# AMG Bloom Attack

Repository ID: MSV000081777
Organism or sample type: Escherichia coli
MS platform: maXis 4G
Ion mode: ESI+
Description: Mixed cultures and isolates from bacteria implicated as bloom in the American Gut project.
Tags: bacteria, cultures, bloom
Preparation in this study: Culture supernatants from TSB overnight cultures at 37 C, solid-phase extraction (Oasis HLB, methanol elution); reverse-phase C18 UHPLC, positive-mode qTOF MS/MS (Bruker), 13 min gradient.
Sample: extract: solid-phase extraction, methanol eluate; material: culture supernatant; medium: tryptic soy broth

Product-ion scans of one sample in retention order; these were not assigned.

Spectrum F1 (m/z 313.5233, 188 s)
BEGIN PEAKS
273.0078 | 100
177.9776 | 90
116.0155 | 79
300.9895 | 57
205.9596 | 54
86.0556 | 19
159.9760 | 15
274.0118 | 15
187.9580 | 9
178.9786 | 8
END PEAKS

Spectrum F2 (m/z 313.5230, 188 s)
BEGIN PEAKS
273.0073 | 100
177.9778 | 78
116.0159 | 67
300.9895 | 58
205.9601 | 52
159.9758 | 16
86.0557 | 12
187.9591 | 10
274.0096 | 10
301.9920 | 7
END PEAKS

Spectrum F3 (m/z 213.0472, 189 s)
BEGIN PEAKS
213.0479 | 100
166.9826 | 4
119.0225 | 4
201.0059 | 3
86.0558 | 3
95.9936 | 3
133.0399 | 3
211.0468 | 3
116.9353 | 3
110.0059 | 3
END PEAKS

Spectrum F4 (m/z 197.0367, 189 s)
BEGIN PEAKS
197.0368 | 100
169.0539 | 15
154.0066 | 6
98.0105 | 6
124.0547 | 5
100.0287 | 3
141.0734 | 3
155.0053 | 3
82.0018 | 2
112.0585 | 2
END PEAKS

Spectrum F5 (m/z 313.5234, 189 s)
BEGIN PEAKS
273.0081 | 100
116.0155 | 88
177.9775 | 78
300.9899 | 60
205.9605 | 39
86.0556 | 26
159.9750 | 19
274.0122 | 16
187.9574 | 9
178.9783 | 9
END PEAKS

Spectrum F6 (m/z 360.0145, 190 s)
BEGIN PEAKS
360.0140 | 100
300.0203 | 97
270.0235 | 64
282.0180 | 47
258.0293 | 30
102.9904 | 28
168.0023 | 22
156.0081 | 21
314.0285 | 18
358.0833 | 18
END PEAKS

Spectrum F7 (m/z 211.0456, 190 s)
BEGIN PEAKS
211.0461 | 100
86.0546 | 15
98.0126 | 8
183.0650 | 5
114.0388 | 4
138.0608 | 4
154.0026 | 3
152.9988 | 3
84.0423 | 3
194.9910 | 2
END PEAKS

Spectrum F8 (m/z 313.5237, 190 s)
BEGIN PEAKS
273.0086 | 100
116.0162 | 72
177.9785 | 60
300.9914 | 40
205.9610 | 38
198.0587 | 15
86.0556 | 15
187.9617 | 14
274.0102 | 12
159.9779 | 12
END PEAKS

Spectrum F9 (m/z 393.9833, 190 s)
BEGIN PEAKS
333.9891 | 100
393.9844 | 98
303.9942 | 79
291.9991 | 61
315.9852 | 49
392.0531 | 45
156.0099 | 40
102.9912 | 25
375.9879 | 22
357.9777 | 21
END PEAKS

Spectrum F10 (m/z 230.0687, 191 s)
BEGIN PEAKS
132.0398 | 100
86.0555 | 63
99.0338 | 18
181.0134 | 11
184.0833 | 11
133.0411 | 7
87.0577 | 3
230.0652 | 3
END PEAKS

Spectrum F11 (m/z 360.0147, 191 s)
BEGIN PEAKS
360.0148 | 100
270.0237 | 63
358.0828 | 54
300.0258 | 45
156.0058 | 43
282.0192 | 31
202.0303 | 30
102.9899 | 29
244.0142 | 26
258.0289 | 24
END PEAKS

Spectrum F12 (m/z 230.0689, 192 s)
BEGIN PEAKS
132.0400 | 100
86.0565 | 88
181.0134 | 45
99.0349 | 17
184.0260 | 15
137.0672 | 9
184.0828 | 9
182.0066 | 9
83.0464 | 8
87.0591 | 7
END PEAKS

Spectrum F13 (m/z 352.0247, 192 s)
BEGIN PEAKS
234.9993 | 100
179.0354 | 64
352.0247 | 59
236.0011 | 15
122.9991 | 10
194.0285 | 8
279.0732 | 6
167.0406 | 4
278.0578 | 4
307.0597 | 4
END PEAKS

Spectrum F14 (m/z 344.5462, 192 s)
BEGIN PEAKS
249.0445 | 100
221.0656 | 37
244.0169 | 31
147.0087 | 26
153.0306 | 22
209.0502 | 17
84.0038 | 16
193.0797 | 16
226.9985 | 16
250.0469 | 15
END PEAKS

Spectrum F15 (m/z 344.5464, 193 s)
BEGIN PEAKS
249.0468 | 100
209.0507 | 44
153.0327 | 41
244.0198 | 37
221.0645 | 35
147.0088 | 30
226.9975 | 25
86.0560 | 22
250.0457 | 17
193.0847 | 17
END PEAKS

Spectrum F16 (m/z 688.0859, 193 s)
BEGIN PEAKS
249.0449 | 100
440.0467 | 68
244.0162 | 66
326.0573 | 45
221.0633 | 41
193.0813 | 30
229.0536 | 26
250.9863 | 21
441.0489 | 20
147.0081 | 19
END PEAKS

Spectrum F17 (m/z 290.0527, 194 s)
BEGIN PEAKS
290.0529 | 100
248.0261 | 36
203.9826 | 6
204.9885 | 4
164.0061 | 4
148.0174 | 3
249.0283 | 3
175.9988 | 3
247.0137 | 3
173.9737 | 3
END PEAKS

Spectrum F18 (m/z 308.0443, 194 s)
BEGIN PEAKS
181.9967 | 100
136.0125 | 98
164.9797 | 38
192.0495 | 26
122.9874 | 23
137.0142 | 14
182.9999 | 13
118.9929 | 13
127.0527 | 10
260.8970 | 8
END PEAKS

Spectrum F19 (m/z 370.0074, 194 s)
BEGIN PEAKS
370.0064 | 100
224.9985 | 49
168.9980 | 11
179.9986 | 11
252.9792 | 8
197.0162 | 8
226.0009 | 8
130.0036 | 8
207.9820 | 7
324.0219 | 7
END PEAKS

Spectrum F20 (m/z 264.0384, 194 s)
BEGIN PEAKS
166.0093 | 100
120.0248 | 73
99.0339 | 13
167.0130 | 8
121.0271 | 6
218.0530 | 3
END PEAKS

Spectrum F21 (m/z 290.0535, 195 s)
BEGIN PEAKS
290.0536 | 100
248.0250 | 53
203.9824 | 14
247.0166 | 12
249.0277 | 11
176.0021 | 10
167.9768 | 9
110.0210 | 8
164.0061 | 7
148.0177 | 7
END PEAKS

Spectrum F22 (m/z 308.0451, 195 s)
BEGIN PEAKS
136.0132 | 100
181.9958 | 89
202.9332 | 78
219.8895 | 50
212.0097 | 40
164.9794 | 31
260.8964 | 29
306.0726 | 28
306.0453 | 28
137.0160 | 26
END PEAKS

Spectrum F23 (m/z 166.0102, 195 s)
BEGIN PEAKS
138.0629 | 100
120.0244 | 89
111.0658 | 43
82.0255 | 36
96.0360 | 27
121.0284 | 14
122.0276 | 12
139.0237 | 12
141.9753 | 9
84.9195 | 9
END PEAKS

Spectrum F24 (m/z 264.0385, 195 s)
BEGIN PEAKS
120.0251 | 100
166.0097 | 88
167.0141 | 13
99.0337 | 8
264.0417 | 6
121.0285 | 5
148.9913 | 4
END PEAKS

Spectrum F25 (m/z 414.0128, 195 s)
BEGIN PEAKS
414.0150 | 100
386.0315 | 50
187.9834 | 35
168.9995 | 28
172.0557 | 25
214.9822 | 25
130.0036 | 20
145.9907 | 19
368.0302 | 18
247.0323 | 17
END PEAKS

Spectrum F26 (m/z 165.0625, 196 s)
BEGIN PEAKS
120.0228 | 100
138.0634 | 99
111.0660 | 98
82.0271 | 80
96.0364 | 46
147.0246 | 40
95.0418 | 32
79.0153 | 28
165.0628 | 22
150.0064 | 20
END PEAKS

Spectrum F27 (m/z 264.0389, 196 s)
BEGIN PEAKS
120.0254 | 100
166.0104 | 49
121.0273 | 19
125.9322 | 11
86.0590 | 10
148.9911 | 10
254.0110 | 10
167.0134 | 9
137.9938 | 9
219.0497 | 9
END PEAKS

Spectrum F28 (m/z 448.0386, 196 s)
BEGIN PEAKS
120.0253 | 100
420.0030 | 14
265.0346 | 13
121.0277 | 12
168.9978 | 12
216.0024 | 11
187.9833 | 11
214.9819 | 9
103.0070 | 8
331.0150 | 8
END PEAKS

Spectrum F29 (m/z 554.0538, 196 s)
BEGIN PEAKS
245.0003 | 100
154.0532 | 54
86.0558 | 28
120.0258 | 25
84.0042 | 24
101.0232 | 19
246.0028 | 17
455.0581 | 17
230.0042 | 17
144.0125 | 16
END PEAKS

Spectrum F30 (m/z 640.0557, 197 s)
BEGIN PEAKS
326.0593 | 100
287.0193 | 89
412.0110 | 83
211.0476 | 61
360.0279 | 61
315.0018 | 60
191.9886 | 52
183.0656 | 41
219.9715 | 39
327.0635 | 20
END PEAKS

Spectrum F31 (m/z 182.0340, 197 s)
BEGIN PEAKS
182.0353 | 100
136.0485 | 32
153.0664 | 27
125.9950 | 24
80.0116 | 15
94.0202 | 13
81.0320 | 12
163.9954 | 7
138.0151 | 7
155.0437 | 7
END PEAKS

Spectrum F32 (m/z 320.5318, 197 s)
BEGIN PEAKS
116.0173 | 100
287.0220 | 91
191.9885 | 77
315.0024 | 51
219.9692 | 26
256.0756 | 21
86.0553 | 16
146.9874 | 15
183.0639 | 13
288.0164 | 12
END PEAKS

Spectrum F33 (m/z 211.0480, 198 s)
BEGIN PEAKS
211.0483 | 100
86.0558 | 12
183.0622 | 5
192.9874 | 5
168.9963 | 4
98.0153 | 3
154.0023 | 2
138.0658 | 2
127.0264 | 2
114.0400 | 1
END PEAKS

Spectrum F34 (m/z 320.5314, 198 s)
BEGIN PEAKS
287.0233 | 100
315.0030 | 60
116.0159 | 58
219.9719 | 47
191.9922 | 45
86.0596 | 18
288.0230 | 18
146.0007 | 14
218.9873 | 14
259.9886 | 12
END PEAKS

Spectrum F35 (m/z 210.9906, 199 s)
BEGIN PEAKS
210.9907 | 100
168.9987 | 17
192.9882 | 13
86.0563 | 5
166.9832 | 4
191.9822 | 4
167.9908 | 3
98.0152 | 2
115.0016 | 2
193.9916 | 2
END PEAKS

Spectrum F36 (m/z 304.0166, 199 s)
BEGIN PEAKS
229.9764 | 100
286.0147 | 47
304.0171 | 15
170.9866 | 15
257.9969 | 14
302.0199 | 12
188.0587 | 11
230.9815 | 10
184.0301 | 9
258.0322 | 9
END PEAKS

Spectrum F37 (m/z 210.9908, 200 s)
BEGIN PEAKS
210.9910 | 100
192.9879 | 16
168.9988 | 15
166.9845 | 5
86.0563 | 3
139.9862 | 3
167.9920 | 3
183.0641 | 3
114.0398 | 2
184.9859 | 2
END PEAKS

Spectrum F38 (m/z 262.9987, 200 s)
BEGIN PEAKS
145.9926 | 100
235.0150 | 27
245.9781 | 18
127.9896 | 15
146.9969 | 11
218.9921 | 7
247.0651 | 7
216.9936 | 7
118.0140 | 6
236.0176 | 5
END PEAKS

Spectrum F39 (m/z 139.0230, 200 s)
BEGIN PEAKS
139.0221 | 100
121.0194 | 36
109.0250 | 15
111.0248 | 2
96.0001 | 2
96.0191 | 2
131.9117 | 2
108.0109 | 2
END PEAKS

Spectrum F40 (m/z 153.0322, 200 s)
BEGIN PEAKS
153.0323 | 100
123.0356 | 14
135.0312 | 12
107.0118 | 3
113.0195 | 3
97.9445 | 3
111.0407 | 3
124.0334 | 2
134.0018 | 2
120.0122 | 2
END PEAKS

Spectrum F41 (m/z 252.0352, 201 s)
BEGIN PEAKS
252.0357 | 100
130.0056 | 86
123.0348 | 65
131.0081 | 10
135.0318 | 4
122.0266 | 3
166.0586 | 3
END PEAKS

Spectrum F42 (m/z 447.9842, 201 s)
BEGIN PEAKS
447.9861 | 100
420.0013 | 41
130.0043 | 35
144.0147 | 32
402.0004 | 31
214.9826 | 28
206.0243 | 27
116.0176 | 25
169.9823 | 25
187.9863 | 24
END PEAKS

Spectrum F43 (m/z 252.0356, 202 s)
BEGIN PEAKS
130.0061 | 100
252.0365 | 90
123.0356 | 69
131.0087 | 7
124.0361 | 4
END PEAKS

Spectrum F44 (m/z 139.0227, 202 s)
BEGIN PEAKS
139.0226 | 100
121.0202 | 50
109.0263 | 17
96.0281 | 4
82.0353 | 4
97.0279 | 2
97.9978 | 2
123.0049 | 2
122.0303 | 2
END PEAKS

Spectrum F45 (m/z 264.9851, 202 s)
BEGIN PEAKS
264.9865 | 100
166.0138 | 17
223.0793 | 14
153.0305 | 13
204.9638 | 10
146.9965 | 9
235.0036 | 7
181.0844 | 7
138.0176 | 7
163.9700 | 7
END PEAKS

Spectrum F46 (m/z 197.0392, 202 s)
BEGIN PEAKS
197.0397 | 100
169.0554 | 15
108.0166 | 12
124.0560 | 7
154.0022 | 6
98.0158 | 4
155.0109 | 4
178.0220 | 3
141.0748 | 3
152.9925 | 3
END PEAKS

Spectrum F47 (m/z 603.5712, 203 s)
BEGIN PEAKS
344.0269 | 100
583.0637 | 48
154.0532 | 47
230.0099 | 39
226.9998 | 34
136.0136 | 26
584.0635 | 18
182.0360 | 17
217.0366 | 17
455.0586 | 17
END PEAKS

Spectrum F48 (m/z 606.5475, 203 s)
BEGIN PEAKS
344.0280 | 100
230.0096 | 79
154.0524 | 56
136.0133 | 53
583.0618 | 43
226.9988 | 37
217.0343 | 24
455.0629 | 24
365.0542 | 23
281.0608 | 20
END PEAKS

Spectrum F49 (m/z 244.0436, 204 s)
BEGIN PEAKS
113.0088 | 100
86.0562 | 79
120.0264 | 74
154.0063 | 72
198.0589 | 71
219.0021 | 68
217.9877 | 63
129.9777 | 42
132.0376 | 41
98.0150 | 34
END PEAKS

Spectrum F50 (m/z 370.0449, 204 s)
BEGIN PEAKS
273.0113 | 100
300.9950 | 74
229.0522 | 68
177.9809 | 49
205.9629 | 43
183.0664 | 17
274.0155 | 14
301.9987 | 13
159.9789 | 13
86.0564 | 13
END PEAKS

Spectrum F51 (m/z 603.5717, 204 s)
BEGIN PEAKS
344.0255 | 100
230.0119 | 89
583.0624 | 84
120.0269 | 46
154.0489 | 41
136.0146 | 39
227.0016 | 38
281.0608 | 35
345.0328 | 34
365.0575 | 33
END PEAKS

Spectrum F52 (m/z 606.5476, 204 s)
BEGIN PEAKS
344.0263 | 100
154.0533 | 91
230.0094 | 83
136.0138 | 62
227.0022 | 47
583.0626 | 44
342.0236 | 44
253.0730 | 32
217.0396 | 27
584.0632 | 24
END PEAKS

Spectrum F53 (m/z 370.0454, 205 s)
BEGIN PEAKS
273.0124 | 100
229.0516 | 71
300.9942 | 68
177.9808 | 45
205.9636 | 30
274.0141 | 14
211.0501 | 13
86.0566 | 12
159.9778 | 10
301.9977 | 10
END PEAKS

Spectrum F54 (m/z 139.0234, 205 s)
BEGIN PEAKS
139.0235 | 100
121.0201 | 54
109.0265 | 24
108.0244 | 6
96.0285 | 5
122.0182 | 5
94.0191 | 4
81.0071 | 4
111.0450 | 4
END PEAKS

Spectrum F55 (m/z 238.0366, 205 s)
BEGIN PEAKS
238.0377 | 100
178.0433 | 96
136.0505 | 14
121.0336 | 11
109.0174 | 8
150.0603 | 7
137.0348 | 5
119.9880 | 5
148.0200 | 5
222.9975 | 5
END PEAKS

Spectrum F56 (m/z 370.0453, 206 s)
BEGIN PEAKS
273.0121 | 100
229.0530 | 86
300.9940 | 66
177.9812 | 36
205.9618 | 30
274.0156 | 20
86.0567 | 17
211.0507 | 14
183.0664 | 14
230.0541 | 14
END PEAKS

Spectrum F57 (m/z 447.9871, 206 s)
BEGIN PEAKS
187.9879 | 100
145.9940 | 69
447.9858 | 65
420.0019 | 29
144.0136 | 28
168.0013 | 27
229.0539 | 21
188.9892 | 20
169.0007 | 19
319.0018 | 19
END PEAKS

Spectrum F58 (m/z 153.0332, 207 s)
BEGIN PEAKS
153.0335 | 100
135.0315 | 37
123.0342 | 16
107.0143 | 9
110.0321 | 6
124.9846 | 6
124.0420 | 4
122.0309 | 4
97.9476 | 2
END PEAKS

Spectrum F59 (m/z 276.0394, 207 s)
BEGIN PEAKS
149.9894 | 100
274.1483 | 45
104.0059 | 38
228.0570 | 26
132.9713 | 21
229.0633 | 16
150.9946 | 14
144.0150 | 10
276.0421 | 9
127.0571 | 7
END PEAKS

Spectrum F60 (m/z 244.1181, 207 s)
BEGIN PEAKS
198.1311 | 100
120.0271 | 30
201.0501 | 19
145.0099 | 16
132.0436 | 13
171.0146 | 13
86.0570 | 12
126.9793 | 10
199.1443 | 10
159.0158 | 9
END PEAKS
